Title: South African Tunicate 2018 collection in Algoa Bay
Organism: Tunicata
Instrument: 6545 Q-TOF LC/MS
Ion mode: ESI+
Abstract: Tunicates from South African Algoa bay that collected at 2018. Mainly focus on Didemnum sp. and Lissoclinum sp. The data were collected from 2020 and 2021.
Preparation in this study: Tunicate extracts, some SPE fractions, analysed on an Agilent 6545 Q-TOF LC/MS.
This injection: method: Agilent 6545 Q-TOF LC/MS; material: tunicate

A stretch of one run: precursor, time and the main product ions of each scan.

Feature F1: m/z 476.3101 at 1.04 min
71.0496[482]
89.0606[1059]
95.0843[450]
104.1065[9999]
105.1102[852]
124.9991[788]
133.0845[752]
184.0725[2573]
290.2445[445]
476.3158[1616]

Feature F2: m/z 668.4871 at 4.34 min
184.0736[9999]
185.0768[922]
651.4017[255]
668.4868[3420]

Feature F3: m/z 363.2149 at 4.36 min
82.0756[4040]
130.0778[3469]
131.0874[6674]
138.1004[4389]
143.0868[9999]
166.0860[5668]
170.0081[7948]
183.1131[4072]
193.0864[4016]
222.9736[3947]

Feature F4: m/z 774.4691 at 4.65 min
86.0963[5698]
87.0995[498]
146.9818[5107]
149.1303[462]
184.0731[6127]
569.4236[455]
591.4022[9999]
592.4066[5248]
593.4030[688]
715.3891[959]

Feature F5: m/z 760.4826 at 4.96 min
86.0951[316]
97.0654[363]
184.0727[9999]
234.0590[682]
575.5438[542]
581.3766[336]
701.3714[390]
701.4150[1500]
702.4280[461]
760.4810[5502]

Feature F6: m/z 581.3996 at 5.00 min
81.0696[8359]
95.0849[5380]
105.0699[7582]
107.0854[7387]
119.0847[8593]
157.1016[9999]
159.1166[5512]
168.0926[6337]
171.1166[5424]
195.1178[5356]

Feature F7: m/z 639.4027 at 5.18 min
184.0729[892]
185.0772[112]
355.3232[128]
417.2718[106]
467.2461[101]
485.3011[247]
547.3411[233]
621.3963[203]
622.3931[192]
639.4027[9999]

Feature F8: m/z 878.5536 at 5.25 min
86.0965[235]
104.1047[225]
124.9988[200]
184.0730[7709]
185.0771[779]
606.2739[304]
718.5004[246]
805.4764[296]
843.5251[179]
878.5535[9999]

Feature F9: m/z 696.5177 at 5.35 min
86.0968[325]
124.9992[474]
184.0731[9999]
185.0766[556]
639.3668[265]
679.4058[237]
696.5169[3840]

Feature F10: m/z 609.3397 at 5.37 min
148.1217[228]
184.0724[1028]
201.1646[192]
204.0825[207]
423.2559[245]
431.3297[203]
471.3235[717]
472.3239[355]
529.4537[232]
609.3404[9999]

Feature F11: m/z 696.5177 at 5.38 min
86.0956[318]
101.0223[208]
147.0650[213]
151.1107[201]
184.0730[9999]
185.0768[918]
196.1320[216]
274.0883[228]
639.3600[474]
696.5176[3506]

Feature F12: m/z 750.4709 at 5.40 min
93.0703[387]
184.0730[9999]
185.0772[500]
295.2976[251]
538.3271[241]
599.4238[334]
657.4122[242]
750.4699[3364]

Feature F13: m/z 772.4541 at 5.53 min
86.0954[270]
167.1046[232]
184.0732[9999]
185.0741[251]
589.3857[1345]
590.3896[467]
713.3776[2356]
714.3813[1509]
715.3860[383]
772.4522[3230]

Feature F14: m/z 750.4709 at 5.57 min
103.0383[257]
184.0506[254]
184.0734[9999]
185.0769[213]
186.0776[250]
565.5416[316]
637.3861[815]
750.4708[7543]

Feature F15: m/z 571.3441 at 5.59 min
89.0590[7548]
93.0686[5893]
95.0499[6889]
95.0846[6850]
119.0852[9999]
145.1003[6572]
157.1009[9770]
163.1123[8193]
184.1225[5483]
198.1396[5917]

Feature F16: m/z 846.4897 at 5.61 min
60.0810[293]
86.0963[1269]
124.9988[304]
184.0732[9999]
185.0766[507]
663.4235[2441]
664.4259[1368]
665.4249[454]
787.4136[399]

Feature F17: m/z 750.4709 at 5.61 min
86.0969[511]
104.1081[540]
184.0732[9999]
186.0759[275]
264.1444[279]
637.3872[334]
695.2845[252]
704.2393[277]
705.3885[256]
750.4688[4165]

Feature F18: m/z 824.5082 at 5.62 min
84.0884[225]
86.0959[267]
184.0732[9999]
185.0749[724]
762.4957[203]
824.5080[8412]

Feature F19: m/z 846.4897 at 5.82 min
60.0803[499]
71.0728[344]
86.0962[2834]
124.9994[1472]
184.0734[9999]
185.0767[478]
249.1465[278]
361.1972[373]
663.4220[710]
664.4271[340]

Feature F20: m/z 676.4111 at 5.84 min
60.0814[203]
184.0730[9999]
185.0761[975]
676.4126[1034]

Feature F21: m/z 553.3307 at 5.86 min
55.0545[8100]
89.0601[9999]
93.0696[8344]
109.1010[6777]
121.1006[7538]
147.1163[6806]
149.0972[6269]
184.0714[6996]
196.1239[9120]
197.1305[9125]

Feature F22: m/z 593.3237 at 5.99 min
57.0692[5327]
93.0699[4724]
97.1004[5859]
109.1004[9999]
113.0949[5532]
121.0993[6391]
135.0805[4899]
138.0986[5087]
171.1173[5790]
184.0754[6450]

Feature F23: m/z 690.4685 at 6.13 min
164.0085[1433]
184.0730[6264]
185.0767[477]
379.1483[1942]
386.2424[662]
422.1922[9999]
423.1946[2272]
644.4265[3300]
645.4296[1416]
690.4656[671]

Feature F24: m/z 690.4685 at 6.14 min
86.0962[854]
109.0992[345]
120.9657[2690]
164.0078[2247]
184.0729[9999]
259.1895[1456]
281.1719[3174]
379.1485[1778]
380.1494[483]
386.2417[1086]

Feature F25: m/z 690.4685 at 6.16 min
120.9650[1119]
164.0084[1184]
184.0731[7153]
379.1487[2137]
386.2421[507]
422.1916[9999]
423.1958[1691]
424.1954[542]
644.4258[3510]
645.4286[1218]

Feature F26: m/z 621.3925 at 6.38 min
89.0592[68]
257.1730[122]
258.1776[118]
259.1888[126]
467.2924[718]
468.2968[185]
469.2977[66]
482.4562[105]
529.3289[225]
621.3922[9999]

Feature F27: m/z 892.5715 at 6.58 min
98.9835[170]
124.9992[268]
184.0731[6913]
185.0773[298]
892.5701[9999]

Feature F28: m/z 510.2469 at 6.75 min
137.0592[1082]
216.0618[476]
231.1746[561]
249.1853[738]
277.1799[9999]
278.1823[2074]
351.2162[8969]
352.2201[1581]
369.2273[2729]
370.2301[737]

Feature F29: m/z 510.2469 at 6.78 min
137.0600[1733]
184.0730[793]
231.1733[491]
249.1847[503]
277.1797[9999]
278.1826[2580]
351.2164[8774]
352.2199[1832]
369.2267[2688]
370.2312[1086]

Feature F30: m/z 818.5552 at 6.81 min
184.0727[9999]
185.0754[357]
818.5536[8183]

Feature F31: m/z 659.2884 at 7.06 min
184.0732[186]
659.2885[9999]

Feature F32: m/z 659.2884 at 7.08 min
629.2365[72]
659.2887[9999]

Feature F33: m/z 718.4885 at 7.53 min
95.0102[2218]
96.0173[2356]
112.0124[1952]
113.0208[4067]
185.0419[7406]
203.0516[2269]
306.2403[9999]
307.2433[1926]
538.3350[1931]
718.4863[3347]

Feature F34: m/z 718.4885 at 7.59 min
113.0193[52]
184.0730[209]
307.2419[82]
422.1859[64]
718.4875[9999]

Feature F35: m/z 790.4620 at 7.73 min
124.9373[809]
167.9800[2023]
184.0733[1014]
185.9903[1639]
226.0206[449]
371.1800[1235]
372.1827[353]
645.4709[379]
747.4149[530]
790.4608[9999]

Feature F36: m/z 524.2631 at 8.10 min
137.0594[1241]
231.1733[592]
249.1848[804]
277.1805[9999]
278.1832[2190]
351.2172[8119]
352.2200[2301]
383.2432[6806]
384.2462[2279]
385.2514[632]

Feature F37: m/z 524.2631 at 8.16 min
137.0594[1527]
231.1737[1119]
249.1846[967]
277.1797[9999]
278.1839[3269]
279.1866[571]
351.2168[9691]
352.2203[1866]
383.2430[7372]
384.2454[2741]

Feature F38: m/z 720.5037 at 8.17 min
55.0556[6879]
69.0710[5986]
79.0537[8451]
81.0682[5971]
95.0856[9999]
105.0676[7802]
131.0840[6728]
185.0424[7577]
306.2376[6523]
720.4966[7109]

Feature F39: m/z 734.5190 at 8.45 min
97.0659[133]
113.0209[136]
155.1054[195]
183.1108[78]
184.0748[110]
494.3085[77]
526.4581[71]
574.4852[97]
619.3735[135]
734.5178[9999]

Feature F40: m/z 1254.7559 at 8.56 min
946.6408[94]
1254.7566[9999]

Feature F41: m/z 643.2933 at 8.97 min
57.0704[3515]
59.0484[2959]
89.0589[2802]
95.0860[3039]
107.0863[2778]
121.1015[3774]
144.0430[2800]
224.1293[3051]
277.1114[2995]
643.2928[9999]

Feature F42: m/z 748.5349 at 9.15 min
184.0731[66]
563.5392[114]
748.5343[9999]

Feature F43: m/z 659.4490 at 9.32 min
87.0557[665]
91.0543[658]
117.0905[462]
145.0990[682]
157.1134[525]
175.1110[681]
299.1995[558]
579.3666[464]
641.4657[692]
659.4495[9999]

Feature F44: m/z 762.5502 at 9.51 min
117.0918[68]
145.0866[64]
184.0728[76]
280.1818[50]
356.3110[62]
468.2895[55]
491.0768[62]
510.2175[61]
731.4404[62]
762.5498[9999]

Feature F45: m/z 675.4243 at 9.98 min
88.0391[59]
184.0753[65]
419.3452[67]
541.3530[82]
617.4442[56]
675.4234[9999]

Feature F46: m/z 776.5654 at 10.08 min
281.0511[518]
355.0701[617]
371.1030[1402]
372.1034[721]
373.0995[581]
429.0856[498]
446.1203[579]
447.1161[651]
504.1063[491]
776.5663[9999]

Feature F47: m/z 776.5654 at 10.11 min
281.0515[3361]
283.0474[1401]
297.0800[1961]
355.0691[3335]
371.1006[4502]
372.1016[2851]
373.0967[1914]
429.0888[3203]
430.0860[1610]
776.5651[9999]

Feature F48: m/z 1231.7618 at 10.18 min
59.0487[82]
204.1075[170]
417.3357[92]
429.3274[128]
647.3900[106]
749.4141[92]
755.4866[82]
953.5770[82]
1160.0212[81]
1231.7648[9999]

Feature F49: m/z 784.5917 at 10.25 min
109.8471[261]
184.0704[109]
297.0841[78]
308.2569[61]
377.2445[125]
748.4744[217]
766.5621[124]
767.5897[117]
768.4776[140]
784.5927[9999]

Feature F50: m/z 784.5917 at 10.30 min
103.0366[861]
130.0480[594]
188.0689[1514]
204.0550[757]
250.0907[1014]
295.2256[586]
330.1780[902]
363.0977[595]
700.5535[712]
784.5917[9999]

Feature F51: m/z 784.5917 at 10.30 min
57.0684[2127]
86.0972[4218]
129.1003[2314]
138.0521[3034]
159.0807[4126]
201.0878[1990]
476.3162[2440]
485.2779[2695]
537.3741[2949]
784.5877[9999]

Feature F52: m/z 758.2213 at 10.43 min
221.0840[3381]
281.0519[9999]
341.0155[1929]
355.0674[2208]
415.0339[4299]
429.0880[3051]
503.1083[4707]
504.1112[3642]
505.1052[3879]
758.2242[3393]

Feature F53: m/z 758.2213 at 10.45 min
147.0649[1394]
221.0854[1521]
281.0502[9999]
282.0502[2319]
355.0686[3015]
429.0881[3112]
503.1072[3625]
504.1093[1832]
505.1039[2364]
758.2183[3493]

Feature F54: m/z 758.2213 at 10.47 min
73.0464[9218]
147.0649[7367]
207.0320[5058]
221.0836[7280]
281.0506[9999]
282.0503[4323]
283.0472[2187]
326.9663[1988]
341.0173[7402]
342.0173[3383]

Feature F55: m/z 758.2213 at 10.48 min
221.0838[2234]
281.0516[9999]
282.0522[2007]
355.0698[2052]
429.0897[3132]
430.0898[2251]
503.1065[4253]
504.1102[2549]
505.1064[1589]
758.2224[4030]

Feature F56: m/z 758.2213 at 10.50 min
221.0842[2190]
281.0511[9999]
282.0502[2147]
341.0176[2534]
429.0888[3132]
430.0901[2776]
503.1080[4704]
504.1074[3152]
505.1073[2284]
758.2217[2876]

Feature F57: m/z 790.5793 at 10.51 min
57.0365[696]
69.0706[752]
84.0794[1041]
96.0170[1003]
202.0426[924]
265.1422[461]
353.2663[405]
714.5187[383]
735.4226[798]
790.5798[9999]

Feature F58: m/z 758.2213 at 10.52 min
221.0849[4721]
281.0510[9999]
282.0515[3249]
355.0697[2873]
429.0917[4702]
430.0898[2286]
503.1076[4082]
504.1057[3003]
506.1048[2085]
758.2220[4152]

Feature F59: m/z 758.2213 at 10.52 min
73.0465[9999]
147.0648[6201]
207.0320[2986]
221.0836[4946]
281.0515[7045]
282.0509[4406]
341.0180[5131]
342.0194[2178]
355.0696[1402]
415.0371[1626]

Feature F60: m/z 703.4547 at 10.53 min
703.3928[95]
703.4553[9999]
703.5540[84]

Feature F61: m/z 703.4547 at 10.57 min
69.0332[1806]
83.0472[3366]
119.0843[3925]
135.0790[3750]
236.1182[3796]
283.1112[2502]
387.1807[1476]
570.3774[3012]
587.4102[1406]
703.4589[9999]

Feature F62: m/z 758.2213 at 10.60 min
73.0461[1806]
221.0845[2234]
281.0503[9999]
282.0511[2585]
355.0712[3662]
429.0860[4228]
430.0899[2320]
503.1056[3960]
504.1070[2888]
758.2231[3247]

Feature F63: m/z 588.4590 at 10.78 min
151.1107[757]
268.2683[1736]
334.2364[748]
348.2485[311]
395.3077[390]
443.3295[1571]
538.4774[423]
588.4585[9999]

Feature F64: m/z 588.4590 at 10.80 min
98.1027[1288]
299.2055[115]
306.2286[264]
349.2537[262]
588.4612[9999]

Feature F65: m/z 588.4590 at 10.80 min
57.0689[7992]
71.0865[9999]
95.0843[6791]
235.1481[9223]
238.0969[1214]
326.3027[5683]
428.1881[2261]
532.4883[1904]

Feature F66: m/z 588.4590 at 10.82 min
67.0536[1075]
87.0428[817]
151.1096[698]
207.1022[1232]
216.9227[943]
247.1311[1036]
280.2254[580]
439.3853[1125]
586.5996[726]
588.4595[9999]

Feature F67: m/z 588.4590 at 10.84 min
133.0833[2536]
172.1220[527]
272.2610[418]
290.2491[1427]
290.2712[213]
356.2739[1671]
588.4591[9999]

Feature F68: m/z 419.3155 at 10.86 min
57.0697[9999]
71.0841[4743]
149.0227[8842]
186.0522[1509]
203.1400[615]
279.0765[2042]

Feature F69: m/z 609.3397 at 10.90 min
69.0332[8432]
70.0633[1803]
72.0446[8070]
83.0844[5786]
110.0565[1932]
198.2224[9589]
232.2056[9999]
282.2783[7319]
311.2924[5693]
345.2010[8114]

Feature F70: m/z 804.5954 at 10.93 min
247.1699[1317]
283.1714[1311]
376.3210[2038]
467.1992[950]
494.3137[188]
631.5190[311]
714.5554[131]
804.5963[9999]

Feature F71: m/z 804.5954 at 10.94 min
67.0523[3681]
69.0684[2956]
111.0892[3925]
141.0527[7504]
185.0405[9999]
244.0781[2563]
376.3185[5346]
457.1710[2164]
494.3059[4990]
804.5970[8651]

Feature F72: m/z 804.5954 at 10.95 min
67.0146[331]
186.0471[187]
257.2271[404]
308.2552[255]
391.3382[195]
467.3491[254]
624.5374[438]
626.5268[194]
762.5129[215]
804.5965[9999]

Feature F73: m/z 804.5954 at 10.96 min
59.0489[7035]
73.0270[3518]
113.0502[3120]
185.0436[3159]
329.0590[4138]
378.3202[3903]
494.3059[8734]
591.4067[2298]
717.5125[4624]
804.5959[9999]

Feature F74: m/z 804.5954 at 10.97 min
426.2533[77]
470.2432[262]
500.4053[124]
650.5151[97]
672.1674[92]
804.5959[9999]

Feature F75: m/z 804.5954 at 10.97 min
79.0534[1266]
127.0371[1280]
201.0348[1175]
277.1056[1139]
376.3136[782]
401.2444[709]
468.2140[320]
582.4656[541]
608.3387[422]
804.5958[9999]

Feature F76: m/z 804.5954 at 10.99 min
623.4782[412]
671.1677[141]
728.6412[354]
762.4167[381]
769.5917[94]
771.5797[496]
772.3996[227]
804.5966[9999]

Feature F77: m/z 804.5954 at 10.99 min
73.0470[928]
113.0175[1648]
118.8459[444]
133.1011[511]
208.0917[1348]
269.0486[988]
341.2657[882]
534.3545[599]
769.4807[522]
804.5954[9999]

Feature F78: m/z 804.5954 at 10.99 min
84.0173[6035]
112.0318[4460]
112.0482[4929]
185.0383[4033]
376.3217[5390]
377.3201[8598]
382.1542[5063]
505.2907[6279]
717.5667[5776]
804.5923[9999]

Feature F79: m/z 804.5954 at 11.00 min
427.2704[757]
428.1103[596]
564.3779[715]
575.2757[997]
649.3214[520]
804.5967[9999]

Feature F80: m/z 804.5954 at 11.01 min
167.0633[1312]
201.0757[519]
227.0467[1611]
260.0511[695]
304.2987[1413]
320.0325[546]
376.3204[447]
383.3300[737]
687.5113[650]
804.5992[9999]

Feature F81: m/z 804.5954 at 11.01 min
95.0092[2350]
113.0202[4345]
311.3055[3371]
323.2245[2702]
376.3215[9999]
377.3170[3510]
462.3592[2174]
522.1851[3049]
718.6774[2361]
804.5978[3960]

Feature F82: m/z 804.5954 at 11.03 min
369.3088[1048]
381.0885[870]
396.3168[1191]
436.3176[1116]
467.2031[1084]
548.3594[1283]
604.3842[1160]
670.2407[787]
761.6305[1501]
804.5955[9999]

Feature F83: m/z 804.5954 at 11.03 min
71.0850[5517]
95.0098[4462]
126.0275[9999]
185.0415[4841]
305.1121[5312]
326.3036[6908]
377.3285[3672]
386.1380[2536]
495.3109[3227]
804.5972[6103]

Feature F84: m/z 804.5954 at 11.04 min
95.0864[406]
376.3189[1266]
377.3192[708]
467.1986[1540]
495.3038[1822]
563.4345[579]
631.5934[615]
671.4398[597]
792.5685[304]
804.5950[9999]

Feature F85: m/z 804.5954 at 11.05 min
157.0446[9999]
202.0429[7309]
283.2618[3484]
376.3137[3571]
377.3193[2944]
379.3268[3576]
446.3560[5214]
522.3008[7529]
625.5450[3938]
804.6019[7309]

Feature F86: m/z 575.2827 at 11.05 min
62.9903[3335]
83.0854[4084]
283.1124[2683]
455.3302[1385]
456.3427[2457]
496.3249[1019]
575.2839[9999]

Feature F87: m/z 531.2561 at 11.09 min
173.1553[2231]
235.1357[1367]
421.1733[1164]
451.3004[1273]
487.4783[1163]
531.2562[9999]

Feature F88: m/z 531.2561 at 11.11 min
81.0694[1943]
205.0613[547]
239.0830[784]
278.2463[1848]
467.2126[1321]
506.2598[79]
531.2571[9999]

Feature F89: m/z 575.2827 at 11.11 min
544.2421[138]
575.2841[9999]

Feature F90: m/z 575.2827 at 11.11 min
55.0187[8720]
161.0980[5976]
161.1292[2666]
239.0864[4619]
272.1581[3010]
281.0986[5024]
283.2600[4333]
411.3044[7079]
455.3335[2553]
575.2851[9999]

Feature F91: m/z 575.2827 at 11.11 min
107.0075[6440]
142.9376[9999]
153.0421[521]
177.0532[983]
236.1544[1006]
240.0900[4958]
267.1740[706]
490.1740[3518]

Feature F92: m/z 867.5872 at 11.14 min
403.2397[774]
622.3904[489]
867.5868[9999]

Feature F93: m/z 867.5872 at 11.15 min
90.9768[3222]
171.0542[4860]
171.1206[2218]
395.1905[1974]
462.3549[2082]
471.2625[9428]
534.3895[2279]
571.3324[2041]
598.3990[3628]
867.5846[9999]

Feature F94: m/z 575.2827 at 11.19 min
59.0489[2376]
218.1596[720]
359.3732[778]
429.2815[488]
575.2864[9999]

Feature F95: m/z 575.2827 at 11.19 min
142.9360[1493]
233.1363[306]
240.0867[1272]
264.0895[320]
356.3295[545]
455.3403[559]
575.2867[9999]

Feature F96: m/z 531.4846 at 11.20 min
119.0841[457]
234.1892[857]
278.2456[1349]
467.2025[632]
531.4850[9999]

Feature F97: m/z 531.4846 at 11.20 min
109.1017[1593]
142.9411[2809]
309.0690[1184]
451.2935[4350]
463.2033[2376]
531.4917[9999]

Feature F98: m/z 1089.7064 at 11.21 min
953.7328[1482]
956.7720[168]
1043.6934[286]
1089.7081[9999]

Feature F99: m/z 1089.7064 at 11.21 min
135.1150[276]
597.4130[549]
703.4614[290]
705.4725[448]
788.4657[295]
834.4712[332]
864.7771[950]
997.7067[1293]
1043.6942[510]
1089.7042[9999]

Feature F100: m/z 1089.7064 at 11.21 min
152.1119[2890]
159.1156[2717]
409.2193[7704]
695.4410[3740]
703.4652[6410]
704.4786[3149]
742.4484[2668]
998.6970[4694]
1044.6892[2322]
1089.6997[9999]

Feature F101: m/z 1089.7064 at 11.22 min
409.2185[386]
787.4498[893]
810.4659[699]
833.4677[144]
956.4594[81]
1039.0294[341]
1043.6903[140]
1046.4456[190]
1072.8129[434]
1089.7083[9999]

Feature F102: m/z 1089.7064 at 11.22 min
71.0860[931]
193.1238[659]
277.2177[651]
409.2197[1789]
624.4570[467]
833.4667[1817]
838.6714[480]
997.6898[473]
1043.6885[893]
1089.7051[9999]

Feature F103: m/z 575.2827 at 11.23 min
268.2232[449]
504.3061[1261]
535.1844[563]
575.2848[9999]

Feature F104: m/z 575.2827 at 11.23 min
107.0076[1892]
111.0917[5200]
149.0182[1391]
215.1401[3662]
277.2332[2447]
300.2745[1578]
319.2247[1304]
471.3320[1120]
495.3199[1221]
575.2837[9999]

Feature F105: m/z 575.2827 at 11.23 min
73.0448[1029]
97.1008[6542]
107.0103[1682]
142.9401[1715]
241.2145[9999]
241.2548[403]
471.3289[5356]

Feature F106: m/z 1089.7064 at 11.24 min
328.1298[531]
661.1763[385]
764.5493[1214]
788.4595[743]
886.4619[319]
1074.8060[794]
1089.7107[9999]

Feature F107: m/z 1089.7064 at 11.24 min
68.9945[2064]
73.0296[625]
258.9763[1144]
342.0199[1373]
627.4601[968]
657.4773[706]
703.4597[766]
704.4756[638]
820.6669[734]
1089.7034[9999]

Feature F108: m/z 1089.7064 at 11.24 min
67.0523[3510]
175.1445[5048]
409.2194[9174]
611.4608[5405]
657.4756[9999]
676.3533[3088]
703.4767[3549]
997.6909[5854]
998.7023[5312]
1089.7030[6718]

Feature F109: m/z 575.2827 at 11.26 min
89.0574[4375]
455.3330[558]
575.2849[9999]

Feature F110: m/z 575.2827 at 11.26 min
142.9384[3520]
206.1537[5786]
230.1587[2029]
378.3052[2315]
455.3341[9745]
456.3389[3308]
471.3244[5585]
496.3208[3537]
507.1373[5190]
575.2782[9999]

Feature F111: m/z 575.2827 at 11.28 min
95.0846[1720]
223.1550[451]
297.1810[281]
321.2503[1418]
418.2230[1501]
455.3300[723]
539.3572[184]
575.2811[9999]

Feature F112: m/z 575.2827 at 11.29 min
76.9963[2666]
208.1304[1578]
243.1207[1605]
299.2695[460]
318.2391[3025]
455.3340[9999]
456.3414[1165]
548.4332[835]
575.2812[6733]

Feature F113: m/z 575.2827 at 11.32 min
101.0420[2069]
575.2829[9999]

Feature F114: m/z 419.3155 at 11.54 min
57.0700[4204]
71.0866[4455]
85.0989[2597]
149.0230[9999]
234.9963[823]

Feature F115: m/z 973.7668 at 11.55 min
59.0492[939]
176.1353[2719]
177.1098[3134]
263.2330[1623]
366.1053[2519]
466.1719[1086]
675.5142[5068]
839.4355[1542]
841.5425[918]
973.7662[9999]

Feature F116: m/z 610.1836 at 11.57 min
73.0466[9999]
147.0648[2127]
207.0294[947]
221.0846[3025]
266.9979[3652]
267.9995[1597]
268.9964[1366]
281.0513[1551]
355.0663[1423]
356.0692[1225]

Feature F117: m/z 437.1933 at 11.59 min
151.0974[1006]
437.1934[9999]

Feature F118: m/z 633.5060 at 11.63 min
103.0555[5434]
113.0973[2087]
165.0925[1925]
188.1695[6640]
201.1293[2561]
309.1802[3371]
357.2818[2971]
377.2590[4792]
384.3064[3908]
633.5109[9999]
